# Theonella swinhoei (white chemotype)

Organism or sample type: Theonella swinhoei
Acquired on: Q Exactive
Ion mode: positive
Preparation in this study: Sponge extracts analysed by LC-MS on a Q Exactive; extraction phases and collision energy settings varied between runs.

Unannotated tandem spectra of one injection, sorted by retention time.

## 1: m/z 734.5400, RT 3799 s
m/z (Th), norm. int.
157.1222, 17
174.9922, 7
175.1329, 41
184.0733, 100
185.0768, 6
225.0428, 6
227.2004, 17
233.1745, 19
250.9999, 4
255.2320, 5
285.0078, 4
291.2165, 5
299.0611, 8
355.0710, 4
367.1096, 4
423.1720, 5
424.1752, 5
549.3129, 6
550.3166, 14
551.3239, 4
676.4569, 16
677.4599, 6

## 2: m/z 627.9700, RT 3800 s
m/z (Th), norm. int.
131.0856, 2
133.0861, 2
133.1011, 2
145.1012, 2
149.0233, 33
157.1224, 13
159.1384, 2
167.0339, 4
173.1328, 2
175.1330, 27
227.2003, 100
228.2038, 15
229.1937, 2
233.1744, 11
295.2419, 7
299.0611, 2
313.2520, 5
327.2895, 2
341.3037, 2
355.0697, 2
505.3311, 2
621.4165, 2

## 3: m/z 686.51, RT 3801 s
m/z (Th), norm. int.
149.0233, 87
157.1221, 36
159.1379, 11
175.1329, 89
223.0633, 11
225.0424, 16
227.2010, 12
233.1754, 33
239.2365, 15
255.2318, 13
285.0099, 21
291.2160, 13
299.0610, 18
313.2733, 90
341.3045, 100
355.0689, 18
359.0280, 39
360.0277, 13
361.0257, 12
367.2687, 11
460.3639, 11
579.5335, 11

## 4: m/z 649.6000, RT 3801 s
m/z (Th), norm. int.
135.1168, 15
145.1011, 40
147.1169, 16
149.1322, 9
157.1224, 34
159.1170, 38
161.1323, 11
173.1323, 32
175.1332, 72
175.1481, 12
179.1791, 11
187.1483, 13
227.2004, 11
231.2101, 13
233.1740, 24
245.2262, 9
257.2262, 100
258.2303, 24
274.2526, 92
275.2604, 18
292.2622, 14
356.3524, 15

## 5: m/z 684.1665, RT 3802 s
m/z (Th), norm. int.
149.0234, 47
157.1222, 37
175.1328, 100
176.1359, 8
223.0630, 10
225.0421, 18
227.2004, 15
233.1744, 42
255.2321, 11
285.0095, 22
291.2162, 9
296.2936, 16
299.0607, 23
314.3026, 9
355.0689, 22
359.0281, 44
360.0273, 14
446.3835, 10
447.2906, 8
460.3625, 22
496.2680, 9
679.4609, 8

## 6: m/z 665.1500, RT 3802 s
m/z (Th), norm. int.
149.0449, 5
157.1224, 21
159.1380, 5
167.0554, 5
175.1330, 43
176.1361, 6
225.0428, 8
227.2004, 12
233.1744, 20
278.2833, 6
285.0085, 7
299.0609, 5
311.2929, 6
359.0281, 34
383.1396, 8
439.2027, 38
440.2076, 14
495.2657, 100
496.2690, 43
497.2705, 11
551.3273, 16
552.3287, 9

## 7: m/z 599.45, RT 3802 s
m/z (Th), norm. int.
133.0861, 8
149.0232, 24
157.1223, 43
159.1378, 8
175.1329, 100
176.1362, 10
227.2003, 15
233.1746, 37
255.2314, 23
291.2168, 7
299.2586, 7
301.0607, 7
313.2730, 25
325.2735, 48
326.2768, 11
327.2888, 44
328.2927, 10
389.2502, 9
447.2937, 10
505.3338, 10
563.3785, 9
565.5157, 11

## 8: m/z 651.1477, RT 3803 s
m/z (Th), norm. int.
145.1012, 23
147.1170, 9
149.0235, 9
157.1223, 39
159.1168, 16
171.1380, 9
173.1327, 14
175.1330, 100
176.1356, 10
223.0634, 12
225.0424, 13
227.2005, 12
231.2101, 10
233.1749, 33
257.2263, 43
258.2297, 28
274.2528, 39
275.2582, 27
299.0609, 9
313.2734, 17
341.3046, 15
634.6138, 9

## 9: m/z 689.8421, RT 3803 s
m/z (Th), norm. int.
149.0233, 32
157.1222, 33
159.1375, 9
175.1329, 82
176.1361, 7
184.0732, 6
227.2003, 27
233.1745, 35
234.1774, 6
239.2368, 13
255.2307, 6
267.2675, 6
291.2165, 7
313.2733, 99
314.2763, 25
327.0778, 14
341.3046, 100
342.3082, 25
453.2176, 8
505.3353, 6
565.3468, 6
579.5361, 8

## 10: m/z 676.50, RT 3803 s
m/z (Th), norm. int.
149.0233, 16
157.1223, 44
159.1379, 10
173.1174, 4
175.1329, 100
176.1361, 10
227.2001, 10
233.1746, 36
251.1852, 6
255.2319, 3
288.2883, 8
291.2172, 8
309.2268, 10
349.2556, 4
367.2679, 3
389.2505, 8
425.3094, 3
447.2909, 8
505.3338, 8
563.3777, 8
619.5549, 6
621.4201, 8

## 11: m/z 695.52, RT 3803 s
m/z (Th), norm. int.
149.0234, 33
157.1222, 44
159.1380, 12
171.1379, 12
175.1328, 100
176.1358, 11
219.1742, 16
227.2000, 14
233.1747, 50
251.1848, 8
278.2837, 11
291.2167, 11
296.2939, 19
299.0608, 12
309.2263, 9
389.2503, 9
447.2917, 13
505.3318, 8
621.4171, 10
692.6190, 16
693.5713, 50
693.6135, 53

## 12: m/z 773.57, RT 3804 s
m/z (Th), norm. int.
173.1170, 7
175.1329, 100
176.1361, 8
184.0731, 62
225.0422, 9
233.1747, 43
251.1848, 7
285.0089, 11
291.2159, 8
299.0607, 15
301.1396, 8
309.2252, 4
355.0681, 4
359.0271, 9
367.2676, 8
383.2055, 13
413.2668, 30
414.2675, 8
447.2971, 6
505.3329, 7
621.4167, 7
679.4616, 7

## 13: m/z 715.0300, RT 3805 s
m/z (Th), norm. int.
149.0232, 16
149.1325, 7
157.1223, 35
159.1379, 7
175.1329, 83
176.1359, 10
187.0751, 9
223.0632, 8
225.0426, 10
225.0907, 19
227.2004, 100
233.1744, 41
251.1064, 8
285.0086, 9
291.2166, 8
299.0614, 11
309.2267, 7
355.0695, 8
359.0281, 6
505.3351, 7
563.3774, 5
621.4166, 6

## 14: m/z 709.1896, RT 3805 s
m/z (Th), norm. int.
149.0234, 10
157.1222, 42
159.1378, 10
173.1171, 6
175.1328, 100
176.1361, 11
184.0733, 15
216.1382, 6
227.2004, 49
228.2041, 9
233.1744, 49
234.1775, 7
251.1853, 6
278.2843, 5
291.2158, 11
296.2939, 5
309.2268, 7
367.2675, 5
453.2184, 5
454.2230, 5
543.3984, 6
599.4584, 21

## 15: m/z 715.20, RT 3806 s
m/z (Th), norm. int.
149.0233, 15
149.1325, 6
157.1223, 27
175.1329, 72
176.1364, 8
183.0800, 6
187.0751, 12
225.0426, 7
225.0907, 19
227.1072, 6
227.2003, 100
228.2040, 7
233.1745, 35
251.1064, 11
285.0096, 7
291.2159, 8
299.0614, 9
317.1889, 6
355.0689, 7
563.3749, 6
621.4210, 7
679.4612, 6

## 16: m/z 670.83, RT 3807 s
m/z (Th), norm. int.
149.0234, 2
175.1325, 4
227.2003, 8
266.2841, 14
267.2878, 2
278.2839, 51
279.2627, 15
279.2899, 7
280.2702, 4
284.2945, 6
296.2945, 100
297.2979, 23
314.3050, 33
315.3087, 7
332.3154, 3
356.3505, 3
616.6052, 3
634.6118, 16
635.6163, 10
652.6235, 19
653.6263, 11
654.6313, 3

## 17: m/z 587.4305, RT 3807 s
m/z (Th), norm. int.
123.1174, 7
133.0861, 5
137.1327, 5
149.0231, 8
157.1223, 26
159.1379, 5
175.1329, 46
176.1362, 6
199.1690, 5
227.2005, 30
228.2040, 28
233.1745, 15
239.2376, 7
313.2733, 100
314.2769, 22
315.2794, 2
389.2521, 4
413.2664, 8
505.3328, 2
551.5013, 14
552.5067, 7
563.3762, 5

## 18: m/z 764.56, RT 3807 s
m/z (Th), norm. int.
223.0634, 15
225.0425, 32
227.2006, 52
228.2034, 18
233.1747, 100
234.1771, 17
255.2319, 42
285.0094, 32
291.2166, 17
299.0616, 55
307.2625, 15
309.2262, 18
327.0768, 17
355.0692, 34
359.0282, 28
393.2972, 38
453.2174, 36
579.3616, 55
580.3597, 18
689.4720, 19
705.5006, 53
706.5070, 17

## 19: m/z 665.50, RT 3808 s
m/z (Th), norm. int.
149.0233, 4
149.0449, 4
157.1223, 17
175.1329, 36
225.0426, 5
227.2000, 11
233.1746, 16
239.0949, 5
285.0092, 6
299.0614, 5
311.2943, 4
359.0280, 30
383.1401, 12
384.1443, 4
439.2026, 41
440.2060, 18
495.2655, 100
496.2690, 48
497.2724, 13
551.3286, 16
552.3302, 9
663.5328, 4

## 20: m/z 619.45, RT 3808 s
m/z (Th), norm. int.
133.0860, 7
135.1171, 3
149.0233, 9
149.1331, 5
157.1223, 46
159.1381, 11
173.1170, 5
175.1329, 100
176.1363, 8
227.2003, 17
233.1746, 36
234.1786, 6
251.1854, 7
262.2523, 7
291.2161, 9
306.2785, 7
309.2260, 6
367.2689, 3
389.2499, 7
447.2904, 7
505.3337, 7
563.3750, 8

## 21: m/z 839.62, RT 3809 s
m/z (Th), norm. int.
175.1328, 100
176.1361, 10
184.0732, 27
225.0428, 16
227.2003, 62
228.2037, 8
233.1743, 48
261.2210, 10
285.0093, 10
291.2153, 9
299.0613, 18
307.2630, 8
355.0689, 11
359.0276, 10
367.2683, 8
447.2931, 10
505.3339, 10
563.3765, 10
621.4184, 11
679.4586, 12
737.5004, 12
795.5467, 11

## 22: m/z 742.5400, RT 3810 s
m/z (Th), norm. int.
157.1223, 23
167.0554, 23
175.1330, 59
184.0734, 45
225.0430, 21
227.2005, 21
233.1746, 26
239.0950, 19
281.0508, 6
285.0090, 26
296.2961, 7
299.0615, 100
300.0621, 32
301.0593, 16
301.1411, 7
344.9752, 23
345.9758, 8
355.0693, 17
359.0283, 47
360.0288, 14
361.0255, 13
413.2657, 30

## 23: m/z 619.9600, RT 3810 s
m/z (Th), norm. int.
133.0860, 10
135.1167, 4
149.0232, 12
149.1328, 4
157.1222, 54
158.1263, 3
159.1381, 10
173.1169, 4
175.1328, 100
176.1361, 12
227.2006, 24
233.1741, 38
291.2162, 8
294.2790, 8
306.2791, 3
309.2263, 4
367.2695, 4
389.2483, 4
447.2904, 8
495.8313, 6
505.3312, 8
563.3743, 8

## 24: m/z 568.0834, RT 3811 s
m/z (Th), norm. int.
118.0947, 2
123.1170, 7
133.0860, 8
135.1170, 4
137.1328, 2
149.0235, 17
157.1222, 21
163.1329, 2
175.1330, 44
227.2004, 100
228.2037, 9
233.1753, 11
251.1848, 2
257.2469, 2
311.2572, 5
313.2733, 62
314.2788, 8
325.2735, 4
407.8140, 7
422.8028, 11
425.8267, 7
551.5035, 5

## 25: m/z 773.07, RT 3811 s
m/z (Th), norm. int.
175.1329, 100
176.1362, 11
184.0733, 46
223.0637, 13
225.0424, 34
226.0435, 15
233.1746, 48
285.0090, 27
286.0084, 11
287.0067, 12
291.2159, 11
299.0611, 44
300.0619, 21
301.0575, 19
355.0694, 21
356.0703, 12
359.0273, 21
360.0300, 10
361.0254, 9
383.2040, 16
413.2657, 34
414.2679, 9

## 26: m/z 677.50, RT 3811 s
m/z (Th), norm. int.
215.1642, 9
225.0428, 12
227.2014, 9
233.1745, 100
234.1786, 17
247.2057, 5
251.1857, 13
278.2840, 10
288.2896, 11
291.2140, 27
299.0606, 14
309.2270, 20
349.2566, 11
355.0682, 6
367.2691, 21
389.2493, 5
425.3111, 11
447.2926, 14
505.3316, 12
511.2450, 6
563.3775, 11
621.4177, 16

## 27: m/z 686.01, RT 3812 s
m/z (Th), norm. int.
149.0234, 79
157.1224, 37
175.1329, 89
176.1361, 9
225.0427, 16
233.1749, 33
239.2364, 14
255.2313, 11
278.2832, 6
285.0101, 19
291.2160, 6
296.2930, 13
299.0612, 19
313.2735, 100
341.3046, 100
355.0694, 13
359.0284, 34
360.0287, 15
361.0266, 11
446.3832, 10
460.3620, 14
579.5374, 10

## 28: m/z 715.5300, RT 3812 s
m/z (Th), norm. int.
149.0233, 16
157.1223, 26
159.1378, 7
175.1329, 68
176.1361, 7
187.0749, 9
223.0630, 6
225.0425, 11
225.0906, 12
227.2003, 100
228.2039, 12
233.1748, 30
234.1773, 6
251.1073, 8
251.1837, 6
291.2162, 7
299.0604, 8
355.0697, 5
359.0269, 5
367.2676, 5
505.3340, 5
679.4594, 5

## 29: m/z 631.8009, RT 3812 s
m/z (Th), norm. int.
131.0860, 7
133.0859, 11
145.1013, 7
149.0234, 45
157.1223, 44
159.1169, 6
159.1378, 11
173.1325, 6
175.1329, 100
176.1363, 10
211.1478, 5
227.2006, 20
228.2039, 16
233.1745, 43
251.1850, 6
257.2271, 9
291.2167, 7
295.2415, 9
389.2509, 5
413.2650, 6
447.2900, 8
563.3766, 6

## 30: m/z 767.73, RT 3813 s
m/z (Th), norm. int.
167.0555, 7
223.0636, 32
224.0639, 6
225.0427, 62
226.0431, 10
227.0217, 11
239.0947, 6
268.9775, 12
281.0503, 9
283.0288, 9
285.0092, 78
286.0096, 20
287.0067, 12
299.0614, 100
300.0618, 27
301.0590, 15
355.0697, 61
356.0702, 22
357.0680, 13
359.0280, 58
360.0284, 19
361.0260, 12

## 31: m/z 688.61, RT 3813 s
m/z (Th), norm. int.
149.0234, 38
150.0270, 2
157.1226, 18
167.0341, 5
173.1174, 2
175.1330, 41
176.1362, 2
233.1745, 21
239.2372, 10
255.2303, 3
257.2473, 3
267.2676, 9
291.2165, 3
299.0610, 2
313.2733, 100
314.2764, 21
341.3047, 100
342.3080, 25
369.3013, 2
387.3086, 3
579.5356, 8
580.5360, 2

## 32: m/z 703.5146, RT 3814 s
m/z (Th), norm. int.
149.0237, 9
157.1223, 12
159.1376, 3
175.1329, 31
176.1361, 3
184.0729, 3
225.0421, 3
227.2005, 9
233.1746, 13
285.0093, 5
299.0599, 5
312.3254, 8
327.0778, 83
447.2920, 4
453.2185, 100
454.2216, 3
505.3355, 4
563.3738, 4
579.3599, 77
580.3624, 3
621.4192, 5
679.4597, 5

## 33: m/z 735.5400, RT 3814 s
m/z (Th), norm. int.
157.1223, 19
159.1380, 5
167.0338, 4
173.1174, 3
174.9922, 8
175.1329, 46
176.1363, 6
184.0734, 100
185.0772, 8
225.0426, 4
227.2003, 22
233.1746, 24
250.9998, 4
255.2320, 9
291.2156, 5
299.0614, 5
309.2270, 4
355.0691, 3
359.0267, 3
367.2685, 3
505.3362, 3
625.4767, 6

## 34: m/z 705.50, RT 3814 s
m/z (Th), norm. int.
149.0232, 5
157.1222, 14
159.1379, 2
175.1328, 34
176.1358, 2
184.0732, 28
227.1994, 4
233.1746, 12
285.0097, 2
291.2157, 4
299.0621, 2
327.0776, 92
328.0806, 16
329.0849, 2
447.2935, 4
453.2185, 100
454.2228, 32
455.2235, 4
579.3592, 72
580.3627, 31
581.3651, 2
705.5017, 23

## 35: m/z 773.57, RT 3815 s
m/z (Th), norm. int.
175.1329, 100
184.0734, 65
223.0637, 25
225.0426, 64
226.0431, 16
233.1744, 47
268.9765, 13
285.0086, 47
286.0091, 16
287.0064, 20
299.0613, 85
300.0615, 31
301.0594, 29
355.0701, 27
356.0696, 17
357.0681, 14
359.0279, 31
360.0279, 15
361.0243, 13
383.2035, 17
413.2660, 40
414.2683, 18

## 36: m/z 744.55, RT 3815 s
m/z (Th), norm. int.
157.1223, 23
167.0552, 9
175.1329, 57
184.0733, 100
225.0428, 13
227.2007, 21
233.1744, 25
239.0952, 8
283.2626, 12
285.0084, 18
299.0612, 42
300.0623, 23
301.0596, 14
311.2935, 10
344.9754, 10
355.0699, 15
359.0277, 20
360.0291, 12
361.0268, 8
413.2664, 23
414.2697, 8
689.4706, 11

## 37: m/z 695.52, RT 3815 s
m/z (Th), norm. int.
149.0234, 22
157.0860, 8
157.1224, 39
159.1379, 12
171.1375, 12
175.1329, 100
176.1363, 13
227.2001, 13
233.1746, 47
234.1779, 7
251.1853, 7
291.2167, 11
299.0613, 7
309.2272, 8
389.2512, 10
447.2922, 13
505.3314, 12
563.3737, 11
621.4158, 11
679.4680, 13
692.6160, 13
693.5681, 61

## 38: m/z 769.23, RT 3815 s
m/z (Th), norm. int.
167.0554, 7
223.0635, 29
224.0641, 6
225.0427, 64
226.0431, 14
227.0217, 10
227.0409, 7
268.9775, 12
281.0505, 10
283.0283, 8
285.0092, 77
286.0095, 23
287.0068, 15
299.0614, 100
300.0619, 29
301.0590, 19
355.0696, 57
356.0702, 24
357.0679, 15
359.0279, 53
360.0285, 20
361.0259, 15

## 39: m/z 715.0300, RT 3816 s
m/z (Th), norm. int.
149.0232, 18
149.1326, 6
157.1223, 35
159.1380, 7
175.1329, 85
176.1366, 11
183.0809, 6
187.0753, 8
223.0630, 6
225.0422, 8
225.0908, 16
227.1067, 6
227.2004, 100
233.1747, 45
251.1069, 10
285.0097, 6
291.2164, 9
299.0619, 11
309.2274, 7
359.0280, 6
367.2681, 7
621.4158, 8

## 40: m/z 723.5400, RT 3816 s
m/z (Th), norm. int.
157.1223, 24
159.1378, 6
175.1329, 60
176.1359, 7
184.0733, 18
199.1690, 6
227.2002, 9
233.1745, 26
291.2138, 7
299.0617, 8
327.0775, 46
328.0811, 10
453.2186, 85
454.2221, 31
495.2650, 12
551.3304, 6
579.3597, 100
580.3632, 47
581.3660, 13
705.4999, 62
706.5038, 43
707.5082, 12

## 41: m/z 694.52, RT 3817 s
m/z (Th), norm. int.
149.0233, 29
157.0860, 6
157.1223, 37
159.1378, 10
171.1379, 8
175.1329, 100
176.1361, 9
184.0731, 5
215.1634, 5
225.0424, 5
227.2003, 15
233.1745, 51
234.1777, 6
251.1859, 9
268.1000, 6
291.2168, 13
299.0623, 9
309.2265, 7
367.2673, 9
413.2650, 6
425.3093, 5
692.6155, 59

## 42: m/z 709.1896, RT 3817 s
m/z (Th), norm. int.
149.0232, 8
157.1223, 39
159.1378, 9
173.1176, 5
175.1328, 100
176.1363, 12
184.0732, 12
227.2002, 47
228.2036, 9
233.1744, 44
234.1778, 6
251.1849, 5
278.2835, 12
291.2164, 11
296.2944, 14
314.3055, 5
327.0775, 9
328.0807, 12
367.2679, 5
454.2209, 10
455.2248, 9
581.3657, 9

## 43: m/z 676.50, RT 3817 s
m/z (Th), norm. int.
149.0233, 16
157.1223, 40
159.1381, 7
173.1178, 5
175.1329, 100
176.1362, 9
227.1998, 7
228.2038, 6
233.1746, 44
234.1780, 7
251.1842, 6
291.2127, 9
299.0610, 5
309.2261, 7
367.2682, 4
389.2493, 5
447.2921, 7
505.3356, 7
563.3761, 6
565.2908, 4
619.5566, 4
621.4171, 7

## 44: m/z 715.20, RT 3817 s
m/z (Th), norm. int.
149.0231, 9
149.1328, 6
157.1222, 27
159.1379, 6
175.1329, 58
176.1362, 6
183.0804, 6
187.0753, 8
225.0909, 17
227.2003, 100
228.2035, 9
233.1745, 30
251.1060, 10
291.2159, 8
299.0601, 6
367.2682, 5
389.2486, 6
447.2948, 7
505.3307, 10
563.3754, 9
621.4132, 7
679.4578, 7

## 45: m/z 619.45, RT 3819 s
m/z (Th), norm. int.
133.0860, 7
133.1010, 15
135.1167, 15
137.1326, 8
147.1168, 12
149.0236, 10
149.1323, 22
157.1224, 43
159.1380, 8
161.1325, 11
163.1482, 13
173.1327, 9
175.1331, 100
176.1366, 10
189.1639, 9
227.2007, 20
233.1744, 39
277.2526, 7
294.2791, 30
350.3410, 8
505.3353, 9
563.3740, 8

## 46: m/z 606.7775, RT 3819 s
m/z (Th), norm. int.
133.0860, 17
135.1169, 6
149.0233, 10
149.1325, 5
157.1223, 43
159.1382, 11
171.1378, 5
173.1173, 5
175.1329, 100
176.1363, 10
217.1040, 7
227.2006, 11
233.1745, 38
251.1850, 8
265.9609, 7
291.2164, 6
309.2267, 7
325.2726, 13
367.2686, 7
447.2930, 7
505.3326, 6
563.3776, 6

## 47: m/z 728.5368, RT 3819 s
m/z (Th), norm. int.
157.1223, 38
159.1380, 10
167.0340, 16
175.1329, 100
176.1365, 9
184.0734, 19
197.0808, 17
225.0427, 11
227.2005, 11
233.1746, 47
283.2630, 10
291.2163, 13
299.0616, 19
311.2945, 9
359.0285, 9
389.2507, 10
447.2923, 16
505.3347, 13
563.3770, 12
621.4196, 13
675.4520, 11
679.4597, 13

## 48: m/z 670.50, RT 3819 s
m/z (Th), norm. int.
149.0233, 6
175.1329, 10
227.2003, 18
264.2682, 15
266.2838, 12
278.2839, 54
279.2676, 15
279.2896, 9
282.2788, 29
283.2837, 6
284.2940, 6
296.2944, 100
297.2979, 23
300.2894, 12
313.2737, 7
314.3050, 39
315.3087, 9
341.3045, 7
634.6123, 21
635.6161, 11
652.6235, 19
653.6267, 11

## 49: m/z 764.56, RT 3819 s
m/z (Th), norm. int.
167.0339, 16
175.1328, 51
184.0733, 34
223.0633, 27
225.0427, 62
227.0214, 11
227.2001, 16
233.1745, 21
268.9768, 12
285.0092, 80
286.0082, 11
287.0049, 11
299.0613, 100
300.0618, 13
301.0588, 17
327.0773, 23
355.0696, 68
359.0277, 65
453.2184, 41
579.3604, 48
580.3630, 14
705.5004, 26

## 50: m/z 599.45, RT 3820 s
m/z (Th), norm. int.
133.0860, 10
149.0232, 23
157.1222, 46
159.1377, 9
175.1328, 100
176.1365, 11
227.2004, 14
233.1745, 38
234.1772, 7
255.2314, 26
291.2164, 8
299.0604, 6
309.2264, 6
313.2733, 11
325.2729, 22
327.2887, 29
328.2912, 6
367.2694, 8
389.2491, 7
447.2922, 9
505.3320, 11
563.3737, 8

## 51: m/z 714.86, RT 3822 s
m/z (Th), norm. int.
149.0232, 12
149.1326, 8
157.1223, 37
159.1381, 11
173.1171, 6
175.1329, 100
176.1361, 9
183.0808, 5
187.0751, 10
225.0430, 10
225.0910, 19
227.2005, 100
233.1746, 44
251.1061, 12
251.1845, 6
285.0097, 8
291.2165, 11
299.0617, 11
355.0698, 6
367.2685, 7
621.4131, 8
679.4621, 6

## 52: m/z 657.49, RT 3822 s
m/z (Th), norm. int.
145.1013, 4
157.1017, 7
157.1224, 45
159.1169, 8
159.1380, 10
171.1169, 8
173.1175, 4
175.1330, 100
176.1362, 11
227.1793, 8
227.2003, 81
228.2037, 13
233.1746, 40
234.1787, 8
251.1840, 7
282.2793, 8
291.2158, 11
300.2887, 8
447.2921, 7
505.3341, 10
563.3745, 8
621.4172, 11

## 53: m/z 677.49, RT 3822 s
m/z (Th), norm. int.
149.0233, 12
157.1224, 40
158.1259, 5
159.1379, 9
173.1173, 6
175.1329, 100
176.1362, 11
227.2004, 8
233.1744, 40
234.1785, 6
251.1855, 6
278.2838, 7
291.2117, 9
299.0610, 7
309.2285, 7
367.2673, 7
389.2515, 6
447.2928, 7
505.3347, 8
563.3771, 10
565.2914, 5
621.4291, 7

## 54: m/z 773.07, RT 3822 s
m/z (Th), norm. int.
175.1329, 100
184.0732, 49
223.0638, 24
225.0427, 54
226.0426, 15
227.0403, 12
233.1745, 52
285.0092, 53
286.0101, 24
287.0072, 24
291.2157, 15
299.0611, 60
300.0624, 34
301.0594, 32
355.0699, 39
356.0702, 22
357.0675, 20
359.0276, 27
360.0270, 13
361.0262, 17
362.0246, 12
413.2668, 19

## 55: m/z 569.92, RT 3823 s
m/z (Th), norm. int.
118.0949, 3
123.1173, 9
133.0857, 11
137.1325, 3
149.0234, 19
157.1224, 20
159.1377, 3
167.0337, 3
175.1329, 42
176.1367, 2
182.1904, 2
227.2004, 100
228.2035, 21
233.1748, 13
257.2459, 6
299.2569, 6
311.2589, 4
313.2734, 77
314.2774, 17
422.8031, 8
551.5001, 3
563.3758, 2

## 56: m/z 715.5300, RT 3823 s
m/z (Th), norm. int.
149.0233, 16
149.1325, 6
157.1224, 28
159.1379, 7
175.1329, 74
176.1363, 8
187.0749, 7
223.0625, 7
225.0425, 7
225.0907, 18
227.2004, 100
228.2039, 12
233.1747, 37
251.1065, 8
251.1852, 7
285.0078, 7
291.2165, 7
299.0612, 11
355.0703, 5
359.0273, 6
367.2694, 6
621.4167, 7

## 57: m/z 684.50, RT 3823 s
m/z (Th), norm. int.
149.0234, 58
157.1224, 49
159.1381, 9
175.1330, 100
176.1366, 10
225.0426, 13
227.2008, 10
233.1746, 42
278.2840, 26
285.0095, 22
291.2165, 11
296.2945, 50
299.0605, 14
314.3047, 17
355.0695, 13
359.0282, 37
446.3848, 9
460.3591, 15
497.2736, 9
563.3783, 9
621.4174, 10
666.6405, 9

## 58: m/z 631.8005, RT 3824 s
m/z (Th), norm. int.
131.0858, 7
133.0861, 9
145.1011, 8
149.0233, 44
157.1223, 43
159.1170, 6
159.1380, 9
173.1326, 7
175.1329, 100
176.1362, 10
187.1482, 6
201.1638, 10
227.2004, 32
228.2040, 28
233.1746, 44
234.1778, 6
267.2111, 10
285.2209, 9
291.2155, 11
367.2692, 6
563.3761, 6
621.4191, 7

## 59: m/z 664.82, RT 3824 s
m/z (Th), norm. int.
149.0233, 5
157.1223, 24
159.1380, 5
175.1329, 54
176.1362, 5
227.2003, 14
233.1745, 22
256.2630, 11
278.2842, 5
291.2157, 5
359.0280, 13
367.2679, 4
383.1402, 10
439.2030, 41
440.2064, 15
447.2927, 4
495.2657, 100
496.2691, 40
497.2727, 8
551.3282, 19
552.3319, 8
621.4139, 4

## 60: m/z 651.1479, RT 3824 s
m/z (Th), norm. int.
147.1169, 6
149.0231, 13
157.1223, 40
159.1378, 11
171.1378, 11
175.1329, 100
176.1361, 11
227.2004, 15
233.1745, 49
259.2416, 7
262.2523, 15
264.2685, 11
276.2683, 67
277.2727, 13
281.2466, 20
291.2170, 11
309.2782, 7
313.2731, 9
341.3054, 10
343.0549, 11
354.3733, 8
469.1967, 9

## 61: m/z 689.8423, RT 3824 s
m/z (Th), norm. int.
149.0233, 24
157.1224, 28
159.1379, 7
175.1329, 78
176.1362, 6
184.0735, 5
193.1588, 10
227.2004, 21
233.1744, 35
234.1783, 5
239.2361, 10
255.2321, 4
267.2674, 6
282.2790, 4
285.2787, 5
291.2160, 7
313.2734, 100
314.2764, 25
341.3047, 95
342.3083, 27
505.3345, 5
579.5354, 8

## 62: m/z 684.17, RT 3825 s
m/z (Th), norm. int.
149.0233, 61
157.1223, 44
175.1329, 100
176.1360, 10
225.0427, 10
233.1744, 50
278.2839, 36
279.2675, 10
285.0092, 14
291.2158, 12
296.2944, 72
297.2984, 15
299.0609, 12
314.3051, 23
355.0691, 10
359.0280, 31
446.3840, 11
460.3621, 13
496.2686, 21
497.2726, 10
648.6279, 14
666.6409, 16

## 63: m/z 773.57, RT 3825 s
m/z (Th), norm. int.
175.1330, 100
176.1363, 9
184.0735, 56
223.0634, 10
225.0429, 29
226.0430, 9
233.1749, 43
285.0085, 27
286.0094, 9
287.0067, 8
291.2159, 9
299.0614, 40
300.0614, 13
301.0588, 13
355.0700, 18
359.0273, 18
383.2034, 13
413.2654, 25
414.2692, 10
447.2908, 8
563.3767, 8
621.4175, 8
